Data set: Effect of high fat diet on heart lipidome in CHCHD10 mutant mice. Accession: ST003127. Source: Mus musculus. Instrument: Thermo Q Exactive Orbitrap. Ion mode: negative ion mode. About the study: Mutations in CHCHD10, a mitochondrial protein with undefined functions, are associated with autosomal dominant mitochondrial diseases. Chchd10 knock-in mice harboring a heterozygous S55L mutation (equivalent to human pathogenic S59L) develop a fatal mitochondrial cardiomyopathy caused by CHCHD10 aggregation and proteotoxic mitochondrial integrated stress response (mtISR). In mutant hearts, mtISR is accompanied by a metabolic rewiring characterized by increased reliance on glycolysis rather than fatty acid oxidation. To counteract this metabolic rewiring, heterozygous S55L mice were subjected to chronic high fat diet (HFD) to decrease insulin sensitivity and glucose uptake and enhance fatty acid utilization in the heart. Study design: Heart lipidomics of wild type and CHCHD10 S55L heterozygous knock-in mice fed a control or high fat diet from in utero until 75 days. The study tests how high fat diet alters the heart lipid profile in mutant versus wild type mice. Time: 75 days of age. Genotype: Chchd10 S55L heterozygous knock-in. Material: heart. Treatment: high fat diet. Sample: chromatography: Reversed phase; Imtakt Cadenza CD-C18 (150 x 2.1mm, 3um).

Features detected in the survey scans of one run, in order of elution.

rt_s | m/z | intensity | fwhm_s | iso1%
1033 | 856.511 | 4.5e5 | 8 | -
1033 | 953.536 | 3.7e5 | 10 | 57
1033 | 841.578 | 1.6e5 | 13 | -
1033 | 766.572 | 1.1e5 | 8 | -
1033 | 938.538 | 1.1e5 | 8 | -
1033 | 1520.068 | 1.0e5 | 8 | -
1033 | 808.548 | 7.4e4 | 9 | -
1033 | 741.549 | 7.4e4 | 8 | -
1034 | 688.493 | 5.1e5 | 10 | 42
1034 | 1487.032 | 2.0e5 | 7 | 81
1034 | 689.557 | 1.7e5 | 9 | -
1034 | 925.440 | 9.0e4 | 8 | -
1034 | 895.576 | 6.5e4 | 6 | -
1035 | 1496.067 | 4.5e5 | 9 | -
1035 | 874.483 | 2.3e5 | 6 | -
1035 | 823.484 | 2.3e5 | 13 | 82
1035 | 1498.074 | 2.0e5 | 5 | -
1035 | 1165.988 | 1.9e5 | 45 | -
1035 | 1571.105 | 1.8e5 | 5 | -
1035 | 1443.091 | 1.7e5 | 6 | 111
1035 | 817.570 | 1.6e5 | 7 | -
1035 | 1500.004 | 1.6e5 | 5 | -
1036 | 801.503 | 3.4e5 | 8 | -
1036 | 822.471 | 2.2e5 | 6 | -
1036 | 1551.040 | 1.5e5 | 5 | -
1037 | 904.568 | 2.4e5 | 9 | 53
1037 | 708.498 | 2.0e5 | 9 | 72
1037 | 868.466 | 2.0e5 | 10 | -
1037 | 899.566 | 1.8e5 | 14 | -
1037 | 1502.017 | 1.5e5 | 8 | 83
1038 | 1526.035 | 4.1e5 | 9 | 100
1038 | 1513.048 | 3.8e5 | 8 | 83
1038 | 922.578 | 3.2e5 | 10 | 43
1038 | 696.497 | 3.1e5 | 11 | 44
1038 | 841.521 | 3.0e5 | 11 | -
1038 | 793.550 | 2.4e5 | 17 | -
1038 | 809.514 | 2.1e5 | 11 | -
1038 | 852.491 | 2.0e5 | 9 | -
1038 | 1581.110 | 1.3e5 | 5 | -
1038 | 695.994 | 1.2e5 | 9 | -
1040 | 761.552 | 2.3e5 | 10 | -
1040 | 848.485 | 2.2e5 | 16 | -
1040 | 849.565 | 1.4e5 | 6 | -
1040 | 794.568 | 7.6e4 | 18 | -
1040 | 326.187 | 5.4e4 | 21 | -
1040 | 535.473 | 5.0e4 | 14 | -
1041 | 920.564 | 4.7e5 | 11 | 71
1041 | 869.567 | 2.7e5 | 15 | -
1041 | 842.548 | 1.9e5 | 13 | 64
1042 | 1539.060 | 5.1e5 | 8 | 99
1042 | 827.520 | 4.3e5 | 14 | -
1042 | 894.482 | 3.2e5 | 10 | 75
1042 | 1557.106 | 3.1e5 | 18 | -
1042 | 862.504 | 2.3e5 | 8 | 77
1042 | 776.520 | 2.1e5 | 11 | -
1042 | 1515.054 | 1.4e5 | 5 | -
1042 | 303.233 | 5.9e4 | 10 | -
1043 | 561.523 | 4.7e5 | 10 | 46
1043 | 578.512 | 2.6e5 | 7 | -
1043 | 734.512 | 2.0e5 | 7 | -
1043 | 951.459 | 1.6e5 | 9 | -
1043 | 765.077 | 1.6e5 | 13 | -
1043 | 814.589 | 1.5e5 | 14 | -
1043 | 904.608 | 1.5e5 | 9 | -
1043 | 966.516 | 8.5e4 | 16 | 125
1043 | 312.172 | 6.0e4 | 24 | -
1044 | 1517.131 | 4.9e5 | 8 | 82
1044 | 865.591 | 3.5e5 | 13 | -
1044 | 1481.105 | 1.3e5 | 5 | -
1044 | 910.452 | 1.1e5 | 10 | -
1044 | 217.733 | 4.6e4 | 9 | -
1045 | 887.638 | 3.0e5 | 9 | -
1045 | 793.609 | 2.8e5 | 10 | 70
1045 | 959.019 | 2.7e5 | 7 | -
1045 | 849.497 | 1.6e5 | 15 | -
1045 | 763.965 | 1.5e5 | 10 | -
1045 | 737.585 | 1.5e5 | 6 | -
1046 | 848.544 | 5.8e5 | 14 | -
1046 | 768.532 | 3.8e5 | 13 | -
1046 | 800.550 | 2.5e5 | 6 | -
1046 | 900.498 | 1.5e5 | 15 | -
1046 | 1017.524 | 1.2e5 | 8 | -
1048 | 1595.137 | 1.6e5 | 8 | -
1048 | 205.654 | 1.3e5 | 7 | -
1048 | 958.520 | 1.2e5 | 13 | -
1049 | 221.894 | 2.1e5 | 10 | -
1049 | 770.533 | 1.6e5 | 10 | -
1049 | 1234.788 | 6.0e4 | 6 | -
1049 | 847.569 | 5.9e4 | 6 | -
1050 | 878.553 | 5.7e5 | 11 | 54
1050 | 849.552 | 4.2e5 | 14 | -
1050 | 799.551 | 4.0e5 | 13 | -
1050 | 750.545 | 3.3e5 | 5 | -
1050 | 768.557 | 2.2e5 | 7 | -
1050 | 954.009 | 2.1e5 | 7 | -
1050 | 554.479 | 1.5e5 | 9 | -
1050 | 1266.984 | 1.2e5 | 15 | -
1050 | 222.145 | 9.4e4 | 8 | -
1050 | 848.579 | 6.9e4 | 8 | -
1051 | 818.583 | 1.1e5 | 9 | -
1051 | 571.469 | 5.0e4 | 5 | -
1052 | 231.931 | 3.7e5 | 48 | -
1052 | 945.509 | 2.6e5 | 9 | 114
1052 | 908.564 | 1.5e5 | 7 | -
1052 | 857.512 | 1.3e5 | 9 | -
1053 | 1275.750 | 3.1e5 | 5 | 75
1053 | 904.568 | 2.8e5 | 8 | 52
1053 | 1498.084 | 2.4e5 | 5 | 92
1053 | 1558.110 | 1.2e5 | 9 | -
1053 | 233.154 | 1.0e5 | 16 | -
1054 | 866.592 | 5.8e5 | 15 | 59
1054 | 1506.072 | 2.6e5 | 15 | -
1054 | 777.501 | 2.2e5 | 5 | 46
1054 | 1466.970 | 2.0e5 | 18 | -
1054 | 1525.104 | 1.8e5 | 6 | -
1054 | 799.483 | 1.5e5 | 8 | -
1054 | 798.469 | 1.3e5 | 6 | -
1054 | 1511.093 | 8.3e4 | 5 | -
1056 | 801.567 | 3.7e5 | 10 | -
1056 | 1480.039 | 2.6e5 | 14 | 106
1057 | 1211.779 | 2.8e5 | 8 | -
1057 | 736.550 | 1.7e5 | 7 | -
1057 | 473.282 | 1.5e5 | 18 | -
1058 | 1259.799 | 4.0e5 | 17 | -
1058 | 831.488 | 2.7e5 | 9 | -
1058 | 787.594 | 2.6e5 | 7 | -
1058 | 1485.010 | 2.5e5 | 7 | -
1058 | 821.554 | 1.9e5 | 10 | -
1058 | 633.885 | 1.7e5 | 3 | -
1058 | 219.014 | 1.7e5 | 16 | -
1058 | 864.566 | 8.6e4 | 13 | -
1059 | 1512.038 | 5.4e5 | 13 | 104
1059 | 1530.088 | 3.6e5 | 15 | -
1059 | 1517.016 | 3.6e5 | 7 | -
1059 | 933.447 | 2.9e5 | 10 | 83
1059 | 933.598 | 2.7e5 | 6 | 70
1059 | 1249.778 | 2.2e5 | 7 | 41
1059 | 1505.072 | 2.2e5 | 9 | -
1059 | 846.437 | 1.9e5 | 6 | -
1060 | 325.184 | 4.5e5 | 36 | -
1060 | 311.169 | 4.4e5 | 47 | -
1060 | 858.526 | 4.2e5 | 15 | -
1060 | 747.571 | 3.6e5 | 9 | -
1060 | 876.471 | 3.5e5 | 13 | 59
1060 | 830.477 | 3.2e5 | 10 | -
1060 | 1510.025 | 2.8e5 | 10 | -
1060 | 882.487 | 1.7e5 | 15 | -
1060 | 297.152 | 1.7e5 | 11 | -
1060 | 844.489 | 9.0e4 | 9 | -
1060 | 379.268 | 7.8e4 | 14 | -
1060 | 279.232 | 5.7e4 | 10 | -
1061 | 597.485 | 4.4e5 | 11 | 50
1061 | 1260.801 | 3.3e5 | 16 | -
1061 | 747.056 | 2.9e5 | 8 | -
1061 | 747.606 | 2.6e5 | 8 | -
1061 | 1552.059 | 2.0e5 | 9 | 106
1061 | 327.232 | 1.2e5 | 10 | -
1061 | 535.473 | 7.3e4 | 15 | -
1061 | 232.370 | 6.9e4 | 9 | -
1062 | 803.519 | 3.0e5 | 8 | -
1062 | 339.199 | 3.0e5 | 44 | -
1062 | 791.593 | 2.5e5 | 11 | 31
1062 | 634.881 | 1.9e5 | 9 | -
1062 | 927.606 | 1.5e5 | 9 | -
1062 | 232.365 | 5.0e4 | 10 | -
1064 | 690.006 | 1.7e5 | 10 | -
1064 | 326.187 | 7.8e4 | 17 | -
1064 | 209.139 | 5.9e4 | 13 | -
1065 | 1578.074 | 3.3e5 | 10 | 101
1065 | 1511.029 | 2.7e5 | 9 | -
1065 | 1542.031 | 2.1e5 | 6 | 99
1065 | 927.457 | 8.3e4 | 9 | -
1066 | 293.176 | 4.0e5 | 56 | -
1066 | 1560.061 | 1.8e5 | 13 | 117
1066 | 918.586 | 1.8e5 | 7 | -
1066 | 762.566 | 1.5e5 | 15 | -
1067 | 794.533 | 3.0e5 | 8 | 57
1067 | 859.529 | 2.3e5 | 18 | -
1067 | 561.489 | 2.1e5 | 11 | -
1067 | 1554.073 | 2.0e5 | 9 | 91
1067 | 856.492 | 1.9e5 | 7 | -
1067 | 1537.044 | 1.6e5 | 9 | -
1067 | 340.203 | 6.8e4 | 6 | -
1068 | 772.588 | 4.5e5 | 5 | -
1068 | 952.590 | 4.1e5 | 10 | 55
1068 | 1541.111 | 2.8e5 | 6 | 45
1068 | 875.564 | 2.4e5 | 13 | -
1068 | 1556.098 | 2.4e5 | 16 | 82
1068 | 851.565 | 2.0e5 | 6 | -
1068 | 959.461 | 1.6e5 | 8 | -
1068 | 756.552 | 1.5e5 | 14 | -
1068 | 236.105 | 1.2e5 | 15 | -
1068 | 771.965 | 9.4e4 | 7 | -
1069 | 752.525 | 2.9e5 | 8 | 49
1069 | 857.504 | 2.4e5 | 5 | -
1069 | 902.486 | 2.1e5 | 11 | -
1069 | 1566.122 | 2.0e5 | 5 | -
1069 | 752.560 | 5.9e4 | 6 | -
1071 | 884.564 | 2.4e5 | 10 | -
1071 | 906.583 | 1.5e5 | 7 | -
1072 | 848.582 | 2.4e5 | 8 | -
1072 | 824.545 | 2.0e5 | 6 | -
1072 | 981.568 | 1.9e5 | 7 | -
1072 | 876.570 | 1.8e5 | 8 | -
1072 | 844.563 | 1.7e5 | 9 | 83
1072 | 1266.983 | 1.2e5 | 18 | -
1073 | 904.608 | 5.9e5 | 10 | 58
1073 | 825.565 | 3.5e5 | 25 | -
1073 | 963.561 | 2.7e5 | 15 | -
1073 | 823.550 | 1.6e5 | 7 | -
1074 | 871.568 | 3.8e5 | 23 | 43
1074 | 930.561 | 2.6e5 | 13 | -
1074 | 1026.524 | 1.1e5 | 10 | -
1074 | 219.776 | 1.0e5 | 13 | -
1075 | 1008.550 | 3.5e5 | 13 | -
1075 | 219.901 | 2.7e5 | 13 | -
1075 | 878.906 | 1.4e5 | 8 | -
1076 | 219.650 | 5.6e5 | 13 | -
1076 | 879.667 | 3.8e5 | 10 | -
1076 | 962.554 | 3.7e5 | 14 | -
1076 | 879.480 | 2.7e5 | 8 | -
1076 | 795.574 | 1.6e5 | 7 | -
1076 | 769.553 | 1.3e5 | 15 | -
1076 | 219.528 | 1.2e5 | 7 | -
1077 | 647.465 | 2.7e5 | 14 | -
1077 | 877.919 | 1.8e5 | 10 | -
1077 | 1548.099 | 1.6e5 | 7 | -
1077 | 1550.105 | 1.3e5 | 15 | -
1079 | 879.710 | 2.4e5 | 10 | -
1079 | 1530.055 | 1.9e5 | 7 | 74
1079 | 1014.566 | 1.7e5 | 8 | -
1080 | 1165.987 | 1.9e5 | 16 | -
1080 | 824.581 | 1.1e5 | 8 | -
1081 | 922.579 | 5.6e5 | 17 | 55
1081 | 1583.120 | 5.1e5 | 15 | 74
1081 | 734.512 | 1.2e5 | 16 | -
1081 | 964.566 | 1.2e5 | 9 | -
1082 | 955.552 | 3.2e5 | 13 | 52
1082 | 1476.084 | 1.6e5 | 6 | -
1082 | 1009.553 | 1.5e5 | 13 | -
1082 | 842.531 | 1.2e5 | 9 | -
1082 | 294.179 | 5.2e4 | 9 | -
1083 | 1501.094 | 2.1e5 | 6 | 67
1083 | 1540.072 | 1.9e5 | 11 | 77
1083 | 1466.970 | 1.5e5 | 10 | -
1083 | 815.504 | 1.2e5 | 6 | -
1083 | 853.536 | 1.1e5 | 6 | -
1083 | 936.552 | 8.6e4 | 9 | -
1083 | 235.926 | 4.9e4 | 10 | -
1084 | 777.538 | 5.5e5 | 10 | -
1084 | 379.268 | 9.2e4 | 13 | -
1085 | 297.152 | 1.3e5 | 8 | -
1085 | 221.154 | 1.0e5 | 26 | -
1085 | 249.978 | 9.6e4 | 8 | -
1087 | 650.949 | 1.1e5 | 11 | -
1087 | 904.568 | 1.1e5 | 7 | -
1088 | 1433.072 | 3.8e5 | 7 | 80
1088 | 807.490 | 3.0e5 | 6 | -
1088 | 860.540 | 2.5e5 | 14 | -
1088 | 852.471 | 2.5e5 | 9 | -
1088 | 231.931 | 2.4e5 | 13 | -
1088 | 1464.041 | 2.4e5 | 8 | 106
1088 | 1488.038 | 2.1e5 | 7 | 111
1088 | 906.623 | 2.0e5 | 13 | -
1088 | 1469.019 | 1.9e5 | 7 | 129
1088 | 909.447 | 1.8e5 | 7 | -
1088 | 820.488 | 1.5e5 | 7 | -
1088 | 695.995 | 1.3e5 | 7 | -
1088 | 858.488 | 1.2e5 | 6 | -
1088 | 634.881 | 1.1e5 | 11 | -
1089 | 785.509 | 5.0e5 | 7 | -
1089 | 723.450 | 3.2e5 | 7 | -
1089 | 723.570 | 2.7e5 | 5 | -
1089 | 862.598 | 2.6e5 | 18 | -
1089 | 909.598 | 2.5e5 | 8 | 60
1089 | 672.498 | 1.9e5 | 9 | -
1089 | 1476.044 | 1.9e5 | 6 | 128
1089 | 700.500 | 1.9e5 | 13 | -
1089 | 1497.050 | 1.9e5 | 9 | -
1089 | 848.552 | 1.7e5 | 7 | -
1089 | 914.539 | 1.5e5 | 8 | -
1089 | 901.580 | 1.5e5 | 11 | -
1089 | 729.527 | 1.1e5 | 8 | -
1089 | 771.533 | 1.1e5 | 7 | -
1089 | 1295.819 | 1.0e5 | 8 | -
1090 | 866.593 | 3.2e5 | 9 | 57
1090 | 1562.076 | 2.6e5 | 7 | 98
1090 | 806.476 | 2.1e5 | 8 | -
1090 | 1366.978 | 2.0e5 | 9 | -
1090 | 1524.083 | 1.7e5 | 11 | 106
1091 | 894.586 | 1.4e5 | 6 | -
1092 | 813.585 | 4.6e5 | 13 | -
1092 | 1572.120 | 3.5e5 | 6 | 78
1092 | 1496.044 | 2.6e5 | 9 | -
1092 | 1550.084 | 1.5e5 | 5 | -
1092 | 690.003 | 1.3e5 | 9 | -
1092 | 303.233 | 6.0e4 | 8 | -
1094 | 862.559 | 5.3e5 | 10 | -
1094 | 1279.826 | 3.8e5 | 9 | 47
1094 | 1453.111 | 3.4e5 | 5 | 101
1094 | 749.602 | 3.0e5 | 5 | -
1094 | 1237.778 | 2.6e5 | 8 | -
1094 | 801.566 | 2.3e5 | 11 | -
1094 | 1598.137 | 1.7e5 | 7 | -
1095 | 928.593 | 4.4e5 | 8 | 69
1095 | 699.497 | 4.1e5 | 14 | -
1095 | 326.187 | 6.0e4 | 17 | -
1096 | 816.554 | 4.3e5 | 8 | -
1096 | 591.522 | 2.6e5 | 6 | -
1097 | 842.595 | 5.1e5 | 8 | -
1097 | 201.147 | 5.1e5 | 7 | -
1097 | 765.568 | 3.5e5 | 9 | 58
1097 | 201.397 | 2.6e5 | 6 | -
1097 | 792.587 | 2.6e5 | 7 | -
1097 | 803.980 | 2.5e5 | 6 | -
1097 | 777.553 | 2.3e5 | 11 | -
1098 | 1305.083 | 3.4e5 | 7 | -
1098 | 1335.115 | 2.7e5 | 6 | -
1098 | 1386.133 | 2.5e5 | 6 | -
1098 | 824.581 | 2.3e5 | 8 | -
1098 | 207.257 | 2.0e5 | 7 | -
1099 | 1253.809 | 3.3e5 | 10 | 93
1099 | 1584.135 | 3.0e5 | 7 | -
1099 | 573.526 | 1.1e5 | 9 | -
1100 | 906.561 | 3.1e5 | 11 | -
1100 | 701.512 | 1.4e5 | 11 | -
1103 | 553.495 | 5.8e5 | 11 | 40
1103 | 213.901 | 5.8e5 | 9 | -
1103 | 853.937 | 5.0e5 | 9 | 64
1103 | 213.776 | 2.4e5 | 8 | -
1103 | 214.152 | 9.5e4 | 8 | -
1104 | 847.562 | 5.3e5 | 9 | -
1104 | 855.267 | 3.5e5 | 7 | 41
1104 | 984.549 | 3.0e5 | 8 | -
1105 | 938.553 | 3.8e5 | 10 | -
1105 | 897.598 | 2.6e5 | 7 | -
1106 | 754.540 | 2.5e5 | 8 | -
1107 | 1521.139 | 5.7e5 | 6 | 92
1107 | 325.184 | 3.4e5 | 8 | -
1107 | 870.580 | 3.1e5 | 7 | -
1107 | 814.597 | 2.7e5 | 10 | -
1107 | 1247.798 | 2.3e5 | 8 | -
1107 | 205.410 | 2.1e5 | 8 | -
1108 | 977.624 | 4.8e5 | 7 | -
1108 | 827.629 | 3.9e5 | 10 | 62
1108 | 948.593 | 3.0e5 | 9 | -
1110 | 920.496 | 5.2e5 | 6 | -
1110 | 791.111 | 5.1e5 | 8 | 154
1110 | 874.502 | 3.3e5 | 7 | -
1110 | 1541.078 | 3.0e5 | 6 | -
1110 | 283.264 | 1.1e5 | 17 | -
1111 | 792.118 | 2.9e5 | 8 | 135
1111 | 1515.063 | 2.5e5 | 6 | -
1112 | 1516.072 | 3.9e5 | 6 | -
1114 | 1485.108 | 3.5e5 | 7 | -
1114 | 202.551 | 2.8e5 | 5 | -
1115 | 1565.958 | 3.0e5 | 23 | -
1116 | 1590.168 | 4.4e5 | 16 | 103
1116 | 882.561 | 4.3e5 | 13 | -
1118 | 279.232 | 1.2e5 | 9 | -
1119 | 831.466 | 4.2e5 | 9 | -
1120 | 736.532 | 5.6e5 | 9 | -
1120 | 914.557 | 4.9e5 | 15 | 80
1120 | 207.776 | 3.7e5 | 10 | -
1120 | 208.152 | 1.5e5 | 10 | -
1121 | 1562.144 | 4.0e5 | 9 | 35
1121 | 1454.873 | 3.5e5 | 6 | -
1122 | 960.552 | 5.8e5 | 13 | -
1122 | 831.239 | 4.7e5 | 5 | 48
1122 | 892.611 | 4.2e5 | 13 | 80
1124 | 874.582 | 2.0e5 | 7 | -
1124 | 236.105 | 8.1e4 | 6 | -
1126 | 687.543 | 3.1e5 | 8 | -
1126 | 763.548 | 2.3e5 | 8 | -
1126 | 800.559 | 2.1e5 | 8 | -
1126 | 1466.972 | 2.1e5 | 8 | -
1126 | 966.567 | 2.0e5 | 6 | -
1126 | 859.527 | 1.9e5 | 6 | -
1126 | 807.586 | 1.5e5 | 7 | -
1127 | 816.518 | 4.5e5 | 8 | 52
1127 | 1277.811 | 4.5e5 | 9 | 65
1127 | 1560.137 | 3.6e5 | 5 | 108
1127 | 868.605 | 2.9e5 | 14 | 51
1127 | 922.583 | 2.5e5 | 6 | -
1127 | 709.550 | 1.9e5 | 9 | -
1127 | 297.153 | 7.3e4 | 5 | -
1128 | 890.589 | 3.0e5 | 9 | -
1128 | 754.543 | 2.9e5 | 7 | -
1128 | 885.550 | 2.2e5 | 19 | -
1129 | 592.528 | 2.9e5 | 5 | -
1129 | 714.505 | 1.6e5 | 7 | -
1130 | 1542.087 | 5.0e5 | 8 | 83
1130 | 1165.989 | 1.6e5 | 8 | -
1131 | 1556.150 | 3.9e5 | 5 | -
1131 | 851.505 | 3.9e5 | 17 | -
1131 | 864.515 | 3.8e5 | 11 | -
1131 | 780.554 | 3.2e5 | 14 | -
1131 | 1526.118 | 3.2e5 | 6 | 119
1131 | 1492.071 | 2.5e5 | 7 | 60
1132 | 953.474 | 3.4e5 | 13 | -
